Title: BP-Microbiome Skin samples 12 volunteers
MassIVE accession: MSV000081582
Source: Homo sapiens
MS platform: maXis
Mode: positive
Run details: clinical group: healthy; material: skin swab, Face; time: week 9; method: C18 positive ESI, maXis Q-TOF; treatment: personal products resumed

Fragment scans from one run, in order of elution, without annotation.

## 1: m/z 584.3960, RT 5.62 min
(284.1895 1000),(141.0925 497),(285.1938 383)
(413.7780 365),(195.1370 353),(279.8954 347)
(250.0147 341),(547.3345 341),(291.1613 335)
(204.0677 329),(317.1329 323),(331.1223 323)
(375.2754 323),(146.1021 317)

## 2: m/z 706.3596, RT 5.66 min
(367.1537 1000),(163.0042 330),(644.9833 206)
(469.3332 204),(670.4066 186),(347.1628 183)
(346.1717 181),(368.1531 179),(125.1230 177)
(583.2965 170),(345.1789 167),(164.9962 156)
(370.1457 156),(166.9767 154)

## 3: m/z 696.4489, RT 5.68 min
(340.2149 1000),(183.1749 229),(341.2147 117)
(158.0487 96),(323.1914 92),(336.9779 81)
(184.1784 63),(694.4506 63),(223.1322 62)
(183.1390 58),(342.2158 55),(382.2465 55)
(175.0771 53),(533.1307 53)

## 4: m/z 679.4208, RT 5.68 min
(340.2160 1000),(183.1740 345),(345.1706 231)
(341.2202 161),(342.2185 145),(355.2770 133)
(476.3526 126),(379.2054 111),(123.0699 107)
(165.1667 105),(324.2022 105),(219.1839 104)
(95.0862 96),(93.9848 93)

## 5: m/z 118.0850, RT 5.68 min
(118.0834 1000),(118.2768 151)

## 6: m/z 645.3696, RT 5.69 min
(183.1731 1000),(323.1840 447),(149.0572 392)
(611.3110 335),(184.1819 229),(346.1820 172)
(262.2367 165),(609.4438 165),(245.1318 161)
(165.1582 149),(333.3285 149),(109.0972 147)
(185.1821 147),(333.1977 147)

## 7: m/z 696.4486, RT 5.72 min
(340.2137 1000),(183.1755 389),(341.2127 231)
(368.1545 175),(459.1055 135),(646.4082 125)
(193.1566 120),(184.1738 113),(323.1816 113)
(501.1630 110),(245.1603 107),(341.8834 107)
(283.1845 105),(333.0388 105)

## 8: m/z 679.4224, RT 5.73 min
(340.2139 1000),(365.1351 562),(163.0026 513)
(497.4204 465),(367.1541 422),(385.1653 417)
(268.1679 401),(345.1740 396),(269.1291 374)
(323.1817 369),(183.1796 358),(453.2717 348)
(555.3775 342),(417.2673 337)

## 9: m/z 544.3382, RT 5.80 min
(184.0762 1000),(245.1477 411),(171.1161 392)
(379.7635 392),(125.0940 386),(313.2050 374)
(342.1956 374),(489.3576 374),(107.0877 361)
(365.1243 361),(508.3866 348),(301.2195 342)
(227.1390 335),(247.2312 335)

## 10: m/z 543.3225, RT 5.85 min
(541.3604 1000),(397.6935 659),(359.1508 593)
(169.1195 569),(508.0010 569),(526.3275 553)
(468.8249 528),(518.9969 521),(529.3281 512)
(351.1861 488),(153.0820 480),(389.1805 463)
(463.2857 463),(173.0745 455)

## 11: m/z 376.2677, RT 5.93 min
(359.2367 1000),(253.2116 604),(171.1053 537)
(230.1631 537),(151.0642 530),(203.1481 500)
(329.2053 463),(107.0813 425),(201.1358 425)
(354.6886 425),(249.1944 410),(217.1476 388)
(311.1846 381),(339.2045 381)

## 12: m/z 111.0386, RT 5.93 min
(88.0207 1000),(109.0195 528),(99.0137 479)
(100.0312 479),(87.0021 408),(97.0269 408)
(109.0361 366),(96.0079 359)

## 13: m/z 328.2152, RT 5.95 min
(248.2555 1000),(231.2302 493),(295.2217 457)
(193.1286 347),(281.1836 301),(99.0762 297)
(273.1449 297),(119.0846 292),(169.1942 279)
(232.1278 256),(249.1884 256),(311.2620 256)
(264.7601 242),(293.1419 237)

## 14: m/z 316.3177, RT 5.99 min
(316.3218 1000),(139.0409 415),(97.1015 360)
(125.0851 354),(141.0877 348),(297.2904 323)
(149.0482 317),(273.1846 311),(89.0689 305)
(233.1863 293),(268.2914 293),(298.3139 287)
(298.3591 287),(179.1020 274)

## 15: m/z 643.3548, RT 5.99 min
(253.2134 1000),(333.1688 510),(331.1881 406)
(227.1875 391),(536.2477 356),(333.2344 342)
(293.2034 337),(341.2511 322),(247.1812 317)
(111.0717 307),(119.0847 302),(254.2169 302)
(277.1886 302),(323.1938 302)

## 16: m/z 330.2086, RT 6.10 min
(149.0583 1000),(248.2575 790),(248.2011 597)
(277.2178 563),(141.1255 555),(280.2313 521)
(285.1278 496),(313.1817 462),(275.1332 437)
(309.8995 437),(185.0244 428),(105.0301 412)
(315.2530 412),(315.1393 403)

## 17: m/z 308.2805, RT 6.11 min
(291.2563 1000),(149.0167 970),(266.1401 911)
(149.0968 880),(288.2345 866),(135.1122 851)
(141.0429 731),(292.2477 731),(111.0801 657)
(133.0837 597),(290.1783 567),(289.1971 537)
(306.2672 537),(214.2326 507)

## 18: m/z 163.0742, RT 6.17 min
(163.0728 1000),(106.0322 254),(105.0313 247)
(84.9579 244),(144.0069 230),(145.0464 189)

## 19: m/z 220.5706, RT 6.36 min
(209.0620 1000),(164.0928 568),(105.0341 504)
(106.0389 424),(215.0221 408),(163.0834 400)
(162.1505 288),(176.9666 288),(162.9997 272)
(197.0073 144)

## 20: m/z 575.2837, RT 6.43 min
(575.2803 1000),(456.3323 140),(495.3204 86)
(455.3255 72),(313.8174 69),(245.1383 68)
(331.2090 66),(331.1753 61),(208.1114 60)
(300.1301 59),(233.2197 58),(573.3077 57)
(149.0579 56),(227.1284 54)

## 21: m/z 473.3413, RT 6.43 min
(137.1371 1000),(357.2510 972),(318.2135 959)
(122.1060 932),(233.1135 932),(293.1218 918)
(322.1690 864),(115.1052 783),(177.1626 756)
(227.2025 756),(295.2016 756),(159.1198 743)
(338.1661 743),(451.7700 743)

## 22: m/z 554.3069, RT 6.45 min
(473.3437 1000),(474.3451 245),(475.3504 167)
(477.8681 60),(249.8384 58),(521.3679 58)
(287.9846 57),(470.3927 55),(253.1012 54)
(409.6673 53),(133.0611 51),(171.1003 51)
(551.3104 51),(429.2988 50)

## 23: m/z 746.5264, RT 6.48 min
(227.2030 1000),(746.5325 648),(133.0853 498)
(729.4843 493),(89.0632 333),(645.4773 288)
(141.0522 279),(361.2332 274),(245.1380 269)
(649.4546 269),(311.3076 260),(251.0842 256)
(307.1826 256),(334.0438 256)

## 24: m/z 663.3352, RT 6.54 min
(663.3312 1000),(543.3809 120),(159.1173 117)
(177.1653 106),(469.1652 98),(215.1386 94)
(569.3497 91),(87.0468 90),(287.1893 89)
(207.1719 85),(100.0801 83),(661.3504 80)
(245.1259 79),(544.3917 78)

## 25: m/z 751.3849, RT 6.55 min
(751.3916 1000),(650.4459 393),(749.4928 342)
(649.4590 313),(243.1535 287),(631.4235 262)
(133.0897 251),(97.0644 247),(259.1813 222)
(567.3593 222),(572.8652 222),(211.0960 218)
(105.9940 207),(175.1021 207)

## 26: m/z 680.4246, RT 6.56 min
(600.4720 1000),(102.0686 924),(678.4594 889)
(601.4726 544),(177.1129 456),(133.0883 438)
(337.1147 421),(266.0750 409),(407.3115 409)
(643.3024 392),(400.2544 386),(309.1753 380)
(387.7776 380),(365.2189 374)

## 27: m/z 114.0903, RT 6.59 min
(114.0900 1000),(84.7492 34)

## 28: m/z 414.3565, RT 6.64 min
(297.2778 1000),(414.3571 990),(121.0652 716)
(271.1493 462),(109.1049 386),(165.0934 371)
(274.9915 355),(272.0785 330),(159.1122 320)
(134.0767 300),(164.9932 279),(397.2897 279)
(412.7918 279),(313.2471 264)

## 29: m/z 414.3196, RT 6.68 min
(397.2919 1000),(271.1554 713),(283.2609 509)
(398.2957 358),(165.0907 343),(209.1134 299)
(297.2828 284),(333.2942 284),(121.0704 241)
(159.1222 228),(183.1202 216),(151.0935 204)
(95.0516 194),(334.2935 188)

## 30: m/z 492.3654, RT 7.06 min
(177.1097 1000),(199.1225 965),(484.3557 912)
(221.1324 894),(133.0848 734),(483.8575 717)
(320.7472 690),(390.0124 637),(163.1166 628)
(243.1410 620),(309.1825 620),(392.7534 611)
(486.3142 611),(111.0738 602)

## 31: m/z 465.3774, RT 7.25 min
(177.1105 1000),(89.0592 829),(283.1723 825)
(133.0844 623),(465.3731 583),(255.2287 553)
(284.1724 509),(221.1337 430),(377.3422 355)
(271.2643 329),(183.2118 298),(223.0594 298)
(239.1495 290),(434.3885 268)

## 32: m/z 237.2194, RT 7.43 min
(237.2180 1000),(219.2124 617),(95.1021 489)
(135.1122 466),(166.0496 466),(151.1624 436)
(107.0918 414),(214.1077 406),(220.2096 391)
(97.0997 384),(109.0945 338),(121.0999 331)
(123.1121 308),(163.1497 271)

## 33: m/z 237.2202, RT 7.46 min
(219.2097 1000),(237.2241 758),(107.0919 371)
(147.0505 371),(151.1527 360),(150.1401 354)
(163.0788 281),(161.0618 270),(139.9874 259)
(212.9488 247),(226.0088 247),(143.9763 236)
(140.9911 230),(116.9748 197)

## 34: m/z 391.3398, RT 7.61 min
(133.0867 1000),(195.1220 815),(89.0587 712)
(177.1161 412),(134.0882 376),(196.1296 335)
(389.2866 330),(107.0732 325),(151.0914 294)
(111.1116 268),(113.1260 268),(241.2605 268)
(107.0918 258),(197.2257 258)

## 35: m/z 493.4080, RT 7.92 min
(177.1121 1000),(89.0575 961),(283.1716 575)
(493.4032 563),(424.4075 442),(133.0847 392)
(190.1155 392),(257.1561 376),(449.4068 370)
(97.0957 332),(215.1851 326),(283.2650 326)
(242.8683 321),(98.1051 315)

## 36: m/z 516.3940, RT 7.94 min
(516.3943 1000),(283.2345 69),(102.0687 66)
(514.4963 65),(244.1310 60),(301.2057 59)
(125.0652 57),(392.2929 56),(133.0911 55)
(260.1551 55),(376.8174 55),(260.8417 54)
(215.1269 52),(295.6835 51)

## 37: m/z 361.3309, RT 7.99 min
(151.0961 1000),(163.0738 946),(361.3352 777)
(89.0587 747),(302.0207 632),(151.1160 434)
(273.2671 385),(134.0907 355),(80.9497 349)
(133.0774 343),(85.1030 337),(347.3377 337)
(90.0605 331),(133.0923 331)

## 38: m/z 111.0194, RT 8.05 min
(109.0165 1000),(100.0135 830),(106.0103 818)
(111.0216 784),(97.0094 773),(88.0009 727)
(103.0048 659),(98.0088 636),(79.9939 432)
(96.0058 159)

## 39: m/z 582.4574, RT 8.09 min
(87.0413 1000),(580.8822 649),(471.3123 588)
(568.4955 588),(480.2490 542),(524.9290 534)
(565.4482 489),(213.1460 466),(279.0681 450)
(123.1178 435),(531.7235 435),(579.4616 435)
(292.8396 420),(133.0820 412)

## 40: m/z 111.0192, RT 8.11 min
(99.0171 1000),(111.0174 685)

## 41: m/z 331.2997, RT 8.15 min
(149.0591 1000),(321.0636 483),(329.2219 483)
(284.8155 443),(113.0794 335),(325.0870 335)
(249.1759 295),(310.8975 295),(188.9851 289)
(175.9843 275),(254.2252 262),(250.1653 235)
(312.2941 215),(149.1646 208)

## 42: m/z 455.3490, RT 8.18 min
(455.3453 1000),(238.1640 587),(438.3506 524)
(205.2025 510),(225.1727 482),(199.1761 476)
(137.1318 448),(191.1890 434),(333.1622 420)
(141.0855 413),(127.0786 406),(203.1799 406)
(209.1683 406),(247.1846 392)

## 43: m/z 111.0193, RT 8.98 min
(99.5112 1000),(108.5129 437),(100.5061 349)
(97.0076 242),(102.0968 168),(99.7899 40)

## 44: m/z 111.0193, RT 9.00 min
(108.5164 1000),(100.5079 288),(99.5102 237)

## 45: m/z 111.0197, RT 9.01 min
(97.0038 1000),(106.0085 985),(98.0069 824)
(99.9491 500),(98.8866 206),(91.0879 88)

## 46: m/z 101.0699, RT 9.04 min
(101.0727 1000),(90.1134 384),(76.9318 281)

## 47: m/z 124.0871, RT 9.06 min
(124.0858 1000),(82.9618 166)

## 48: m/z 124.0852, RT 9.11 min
(124.0857 1000),(123.1008 206),(124.0378 145)
(123.9647 142)

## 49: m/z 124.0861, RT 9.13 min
(124.0855 1000),(97.0683 129)

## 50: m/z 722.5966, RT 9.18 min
(255.2341 1000),(722.5872 756),(215.1281 716)
(436.2557 359),(283.2662 357),(227.2022 333)
(216.1316 300),(133.0835 268),(435.2543 249)
(303.1724 239),(407.0450 239),(535.4019 223)
(241.2119 209),(164.9194 206)

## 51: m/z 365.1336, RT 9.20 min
(365.1323 1000),(151.0932 578),(99.0783 486)
(163.0735 451),(226.9505 416),(184.8894 408)
(278.1289 373),(118.9655 331),(320.8701 331)
(252.8738 317),(319.3032 317),(145.0084 303)
(201.1109 296),(348.2829 289)

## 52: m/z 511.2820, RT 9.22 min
(142.9381 1000),(511.2870 246),(160.9495 143)
(226.9521 107),(135.1171 105),(509.3873 103)
(129.0538 102),(190.1323 102),(144.9428 99)
(465.3757 87),(133.0844 86),(493.4252 86)
(91.0575 83),(399.8220 82)

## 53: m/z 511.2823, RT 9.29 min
(142.9384 1000),(511.2793 256),(160.9460 82)
(199.1536 63),(157.0777 55),(491.4220 54)
(82.9454 52),(105.9326 51),(215.1970 50)
(151.0988 48),(107.9638 44),(141.9865 44)
(143.9384 44),(206.8945 44)

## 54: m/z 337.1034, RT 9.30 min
(337.1076 1000),(319.2571 271),(223.0715 259)
(267.1076 254),(108.8912 246),(215.0862 220)
(243.9230 220),(275.1598 198),(169.1947 172)
(172.1944 142),(95.9259 26)

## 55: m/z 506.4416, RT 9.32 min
(87.0435 1000),(489.4043 553),(489.8408 513)
(173.1163 447),(491.4634 428),(272.0423 415)
(131.0759 401),(143.0900 395),(483.8273 395)
(491.4196 382),(369.3553 362),(336.8038 349)
(190.9066 342),(472.8105 342)

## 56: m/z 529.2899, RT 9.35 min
(142.9368 1000),(511.2776 428),(226.9515 377)
(508.4656 322),(529.2950 264),(527.2383 243)
(511.3179 236),(513.2681 233),(509.4990 209)
(215.1270 202),(254.2540 199),(352.8573 195)
(264.2109 192),(144.9294 188)

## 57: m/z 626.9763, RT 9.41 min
(173.1557 1000),(243.1740 537),(214.1532 511)
(117.0892 493),(231.1968 463),(185.1326 442)
(174.1501 407),(87.0524 381),(254.9644 364)
(89.0614 346),(272.2097 333),(99.0792 325)
(517.3181 312),(175.1399 307)

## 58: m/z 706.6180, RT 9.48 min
(283.2594 1000),(706.6170 840),(255.2302 604)
(269.2400 433),(227.2024 384),(284.2681 373)
(704.6121 373),(164.9218 369),(663.4764 319)
(89.0585 312),(703.4636 300),(264.8707 274)
(104.9854 243),(297.2822 236)

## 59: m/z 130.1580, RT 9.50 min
(130.1586 1000),(111.0216 82)

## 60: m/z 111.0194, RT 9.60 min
(106.0124 1000),(100.9551 970),(107.0116 164)

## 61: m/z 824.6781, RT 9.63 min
(255.2292 1000),(269.2468 629),(824.6779 361)
(256.2336 286),(821.6854 286),(283.2670 277)
(778.8836 265),(561.7348 250),(255.2761 244)
(227.2389 229),(790.1029 205),(155.1827 202)
(175.1340 202),(309.2846 202)

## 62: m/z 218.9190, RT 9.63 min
(82.9437 1000),(182.8975 323),(153.9420 297)
(151.0429 177),(184.8843 152),(185.0897 114)

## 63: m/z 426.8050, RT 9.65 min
(90.9741 1000),(258.8744 544),(81.9563 536)
(311.2802 518),(272.1182 491),(140.0720 482)
(91.0025 473),(178.8735 455),(258.8951 411)
(361.8085 411),(184.8895 393),(378.2623 357)
(298.8644 322),(411.2750 268)

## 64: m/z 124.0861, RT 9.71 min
(124.0867 1000),(79.9407 45)

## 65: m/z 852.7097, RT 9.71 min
(283.2601 1000),(852.7077 625),(284.2661 333)
(850.6864 269),(295.2630 219),(281.2505 199)
(267.2178 187),(133.0866 183),(279.2239 167)
(255.2299 145),(282.3024 141),(492.3047 135)
(346.7901 126),(289.2452 121)

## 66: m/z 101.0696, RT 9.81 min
(101.0706 1000),(100.1101 193),(101.0991 190)

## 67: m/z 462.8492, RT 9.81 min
(226.9475 1000),(158.9666 665),(151.0966 513)
(156.9932 449),(228.9682 430),(90.9912 418)
(85.0975 348),(283.1981 348),(395.0246 342)
(128.1499 323),(324.8477 323),(421.3628 323)
(90.9752 297),(265.1913 279)

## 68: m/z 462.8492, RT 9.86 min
(226.9512 1000),(158.9643 756),(90.9748 609)
(184.8863 558),(85.1028 474),(98.9851 340)
(287.2595 333),(113.1343 327),(127.1455 327)
(295.0816 327),(447.4001 327),(232.0853 321)
(337.0917 314),(183.2061 295)

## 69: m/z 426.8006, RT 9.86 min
(90.9763 1000),(184.8910 558),(183.1335 508)
(258.8866 508),(256.9645 484),(314.8390 459)
(370.2468 459),(315.1530 451),(242.8432 410)
(310.8166 385),(243.9348 377),(92.8568 361)
(91.9777 353),(387.1903 344)

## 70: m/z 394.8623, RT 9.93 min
(226.9429 1000),(218.0990 542),(114.9216 500)
(90.9755 449),(195.1227 441),(346.7774 407)
(373.1671 398),(300.8015 381),(184.8970 373)
(293.8705 365),(158.9607 356),(226.9611 347)
(379.2980 339),(277.1246 322)

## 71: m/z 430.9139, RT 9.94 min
(226.9525 1000),(158.9631 391),(90.9737 386)
(362.9289 146),(315.1500 144),(250.8484 141)
(294.9464 132),(429.3020 129),(429.3651 125)
(405.2057 122),(227.9463 115),(294.9248 108)
(184.8893 106),(302.8121 106)

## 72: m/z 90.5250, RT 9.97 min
(88.0232 1000),(79.0156 561),(81.0052 130)
(88.0029 106),(88.9997 86),(88.1036 43)

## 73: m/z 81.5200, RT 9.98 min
(79.0182 1000)

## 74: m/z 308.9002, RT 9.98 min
(308.9020 1000),(218.8704 677),(263.8816 439)
(241.8659 402),(207.1263 384),(266.9269 372)
(276.8773 372),(238.9101 360),(173.9022 354)
(201.8644 348),(266.9087 342),(270.8964 329)
(291.9423 329),(298.9091 329)

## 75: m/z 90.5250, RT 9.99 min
(88.0222 1000),(79.0175 500),(87.0035 133)
(89.0237 75),(89.0000 71)
